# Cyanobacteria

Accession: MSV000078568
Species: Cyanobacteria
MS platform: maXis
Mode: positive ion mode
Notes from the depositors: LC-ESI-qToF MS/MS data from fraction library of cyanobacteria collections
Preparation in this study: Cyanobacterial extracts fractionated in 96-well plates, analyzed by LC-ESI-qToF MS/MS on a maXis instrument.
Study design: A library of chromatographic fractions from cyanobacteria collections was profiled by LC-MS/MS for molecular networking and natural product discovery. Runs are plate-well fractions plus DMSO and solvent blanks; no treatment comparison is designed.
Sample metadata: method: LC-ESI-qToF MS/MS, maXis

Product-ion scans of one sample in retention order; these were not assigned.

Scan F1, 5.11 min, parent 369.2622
113.0216 (3), 197.1185 (5), 211.1256 (3), 219.0717 (3), 226.1530 (3), 231.0058 (3), 234.9842 (3), 253.1773 (5), 254.1856 (8), 255.0460 (3), 255.1920 (3), 269.1750 (4), 283.1895 (6), 295.1884 (37), 296.1922 (8), 333.2044 (4), 351.2517 (14), 369.2610 (100)

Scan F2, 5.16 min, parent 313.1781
93.0671 (5), 129.0746 (6), 147.0794 (7), 159.1111 (7), 181.0089 (5), 201.1659 (6), 212.8568 (5), 230.9672 (5), 235.1261 (6), 238.0422 (5), 255.0591 (7), 267.0283 (6), 273.0525 (6), 274.1924 (5), 295.1689 (7), 297.1887 (6), 311.1623 (55), 313.1777 (100)

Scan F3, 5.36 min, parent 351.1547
133.1019 (11), 142.0849 (8), 144.0164 (14), 157.1096 (8), 171.1165 (11), 177.0912 (8), 185.0175 (12), 188.0732 (8), 236.2030 (8), 243.1407 (8), 253.0824 (8), 271.0182 (10), 273.1443 (10), 333.1422 (9), 335.1554 (15), 348.2251 (10), 349.1996 (100), 351.1570 (18)

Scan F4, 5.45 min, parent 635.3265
163.0372 (21), 165.0503 (9), 193.0820 (7), 203.0638 (8), 204.1123 (5), 205.0830 (26), 213.1244 (11), 245.1124 (6), 306.2409 (5), 313.1729 (17), 328.1241 (5), 329.1723 (100), 330.1738 (21), 331.1882 (67), 332.1909 (6), 332.2279 (5), 345.1376 (5), 347.1554 (7)

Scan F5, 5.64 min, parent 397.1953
137.0589 (7), 157.0822 (8), 161.1290 (7), 180.0968 (7), 233.1116 (7), 285.1737 (7), 298.0782 (7), 341.1996 (13), 351.0660 (8), 358.2193 (8), 359.2180 (100), 360.2237 (39), 360.3941 (7), 361.2423 (11), 379.2195 (8), 395.1992 (10), 395.2751 (14), 397.1901 (9)

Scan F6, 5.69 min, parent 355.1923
149.0575 (1), 261.1813 (2), 325.1810 (16), 326.1826 (3), 327.1810 (2), 355.1925 (100)

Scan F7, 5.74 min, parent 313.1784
109.1012 (15), 123.0783 (11), 145.1018 (12), 171.1199 (12), 179.1444 (23), 194.1667 (10), 213.1635 (15), 227.1757 (10), 247.2150 (10), 251.1729 (10), 273.1038 (11), 273.1825 (11), 276.2066 (13), 291.1436 (11), 293.2018 (12), 294.1534 (10), 311.1682 (11), 313.1772 (100)

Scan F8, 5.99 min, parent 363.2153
361.2357 (24), 363.2153 (100)

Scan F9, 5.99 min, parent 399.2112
187.1518 (5), 207.0543 (6), 211.1497 (6), 233.1542 (5), 283.0468 (5), 291.1470 (6), 319.0912 (6), 323.1606 (5), 331.1776 (5), 335.1628 (5), 360.2144 (5), 361.2335 (100), 362.2384 (19), 363.2410 (9), 365.2572 (8), 396.2785 (6), 396.3102 (7), 399.2068 (10)

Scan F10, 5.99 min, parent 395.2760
121.1057 (7), 143.0759 (7), 144.0680 (8), 175.0709 (8), 180.1476 (8), 193.0875 (7), 216.1124 (10), 217.1318 (7), 235.1337 (7), 279.1760 (7), 312.8751 (7), 315.1940 (9), 338.1683 (7), 361.2355 (100), 362.2384 (13), 365.2531 (7), 393.2600 (14), 395.2740 (7)

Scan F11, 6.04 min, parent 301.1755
99.0818 (6), 107.0463 (4), 127.0513 (4), 147.0813 (4), 147.1493 (5), 159.0791 (4), 159.1187 (5), 166.0804 (7), 183.1223 (5), 185.1289 (5), 189.1584 (5), 191.1086 (4), 217.1217 (4), 221.1328 (5), 239.1765 (4), 281.1163 (5), 299.1981 (6), 301.1750 (100)

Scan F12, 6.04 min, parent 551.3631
169.1001 (3), 177.1231 (4), 213.0774 (3), 235.1350 (4), 263.1317 (29), 264.1340 (9), 269.1378 (4), 279.1916 (9), 281.1431 (30), 282.1461 (13), 293.2092 (7), 295.1578 (39), 296.1629 (9), 299.1551 (6), 313.1677 (41), 314.1690 (6), 331.1808 (7), 551.3621 (100)

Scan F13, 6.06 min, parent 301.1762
83.1181 (3), 105.0686 (7), 120.0916 (3), 143.0879 (3), 148.0820 (3), 158.1067 (3), 161.1013 (3), 161.1367 (3), 171.0832 (3), 203.1495 (3), 205.1572 (3), 241.2043 (3), 266.2471 (4), 267.2539 (21), 268.2557 (4), 299.2135 (3), 299.2773 (5), 301.1757 (100)

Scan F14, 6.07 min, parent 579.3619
157.9691 (5), 279.1927 (9), 280.2013 (5), 301.1741 (63), 302.1750 (14), 319.2322 (5), 320.2558 (100), 321.1320 (8), 321.1990 (7), 321.2599 (32), 322.2037 (8), 322.2626 (6), 323.1805 (7), 325.1729 (8), 562.3304 (14), 563.3358 (6), 564.3239 (6), 579.3605 (42)

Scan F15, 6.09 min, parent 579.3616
279.1913 (4), 301.1738 (46), 302.1790 (8), 304.1916 (4), 320.2557 (100), 321.2606 (27), 322.1321 (4), 322.2621 (5), 323.2207 (5), 562.3299 (11), 563.3305 (6), 577.2697 (4), 579.3598 (20)

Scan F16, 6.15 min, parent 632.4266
300.2301 (4), 301.1749 (100), 302.1792 (21), 354.2396 (21), 355.2432 (8), 362.2625 (4), 376.2444 (4), 379.1854 (4), 380.2747 (22)

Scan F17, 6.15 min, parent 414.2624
147.0793 (6), 156.0424 (9), 170.0563 (6), 198.0885 (10), 240.1002 (37), 241.1011 (11), 245.1167 (6), 266.0976 (6), 301.1745 (9), 331.1512 (14), 342.2552 (6), 363.2831 (6), 364.2226 (30), 365.2333 (9), 378.2379 (6), 396.2522 (22), 397.2474 (16), 414.2606 (100)

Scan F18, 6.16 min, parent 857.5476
295.1582 (14), 296.1587 (5), 301.1747 (100), 302.1795 (21), 303.1841 (6), 313.1706 (14), 314.1714 (4), 354.2424 (5), 551.3618 (15), 557.3790 (6), 598.4379 (7), 599.4472 (6), 857.5477 (16)

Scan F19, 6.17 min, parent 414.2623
99.0471 (4), 109.1030 (4), 155.0856 (4), 216.0997 (6), 240.0981 (37), 241.1022 (6), 242.1035 (4), 269.1401 (7), 355.2404 (4), 358.1950 (4), 364.2242 (12), 365.2250 (13), 366.2392 (9), 396.2487 (24), 397.2582 (9), 411.2733 (9), 412.3226 (4), 414.2622 (100)

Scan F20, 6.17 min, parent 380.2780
119.0188 (10), 130.0880 (9), 206.1136 (30), 263.1277 (11), 279.1921 (88), 279.2339 (9), 280.1969 (21), 281.1899 (14), 295.1668 (16), 301.1785 (15), 330.2398 (49), 331.2420 (13), 332.2509 (12), 336.2644 (9), 348.2581 (11), 362.2660 (39), 363.2659 (16), 380.2766 (100)

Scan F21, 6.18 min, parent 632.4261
147.1189 (8), 206.1172 (10), 257.1996 (13), 275.1999 (11), 301.1751 (100), 302.1813 (13), 304.2368 (9), 313.1681 (9), 320.2560 (9), 354.2376 (18), 356.3001 (8), 361.1899 (8), 362.2706 (16), 379.1828 (12), 380.2749 (30), 551.3688 (13), 552.3534 (9), 629.2758 (8)

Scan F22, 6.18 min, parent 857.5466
263.1353 (7), 295.1584 (32), 296.1676 (10), 301.1741 (100), 302.1759 (30), 303.1949 (7), 331.1661 (11), 335.1558 (9), 349.1708 (8), 360.2698 (8), 551.3589 (32), 552.3643 (11), 557.3799 (9), 579.3517 (14), 598.4475 (14), 600.4531 (8), 605.3739 (9), 857.5459 (24)

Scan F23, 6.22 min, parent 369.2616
113.0210 (25), 122.0977 (7), 155.0674 (6), 156.0768 (22), 174.1463 (16), 185.0756 (13), 188.0641 (6), 197.0766 (18), 293.2047 (7), 301.1742 (25), 302.1768 (8), 320.1083 (5), 351.2447 (10), 352.2513 (5), 366.1695 (6), 367.1642 (13), 367.2785 (14), 369.2613 (100)

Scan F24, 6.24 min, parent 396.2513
105.0704 (15), 144.1451 (10), 216.1359 (24), 217.1408 (28), 218.1390 (12), 253.1774 (10), 283.1853 (12), 295.1680 (14), 313.1199 (10), 324.0987 (11), 329.1632 (11), 359.2185 (20), 360.2267 (10), 361.2390 (47), 393.2073 (12), 394.1260 (11), 394.2549 (11), 396.2527 (100)

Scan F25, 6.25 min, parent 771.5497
199.0966 (10), 231.0859 (7), 240.0996 (11), 362.2647 (5), 380.2770 (38), 381.2836 (4), 382.2412 (4), 382.2807 (4), 396.2499 (22), 397.2551 (6), 410.2979 (4), 414.2616 (100), 415.2659 (17), 416.2683 (6), 417.2437 (4)

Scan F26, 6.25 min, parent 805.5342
199.0957 (9), 240.1025 (10), 295.1584 (9), 301.1724 (5), 313.1699 (5), 364.2238 (9), 396.2513 (10), 397.2489 (5), 409.2885 (4), 414.2617 (100), 415.2656 (31), 416.2672 (12), 551.3590 (15)

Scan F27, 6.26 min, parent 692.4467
200.1169 (9), 276.1778 (9), 301.1744 (100), 302.1822 (23), 303.1869 (10), 320.2572 (18), 339.1939 (10), 339.2541 (11), 354.2407 (27), 355.2392 (23), 379.1885 (10), 381.2802 (9), 414.2664 (9), 436.2437 (78), 437.2466 (25), 437.4631 (9), 522.5625 (10), 692.4478 (18)

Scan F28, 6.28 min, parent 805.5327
165.0993 (10), 199.0981 (15), 229.1266 (9), 240.1006 (15), 241.1175 (8), 295.1561 (31), 296.1607 (14), 313.1631 (26), 314.1746 (12), 354.2390 (9), 364.2304 (10), 379.6690 (9), 380.3069 (8), 396.2487 (14), 411.2695 (9), 414.2600 (100), 415.2650 (28), 551.3578 (64)

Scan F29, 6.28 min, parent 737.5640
164.1049 (6), 197.1025 (4), 206.1149 (4), 330.2375 (5), 332.2556 (4), 354.2374 (5), 361.2332 (4), 362.2661 (19), 363.2631 (5), 380.2758 (100), 381.1596 (4), 381.2797 (31), 382.2804 (6), 396.2513 (14), 397.2564 (5), 409.2895 (7)

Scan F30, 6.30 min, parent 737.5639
122.0576 (7), 179.1435 (4), 206.1121 (7), 330.2292 (4), 332.2576 (7), 362.2680 (10), 380.2764 (100), 381.2811 (20)
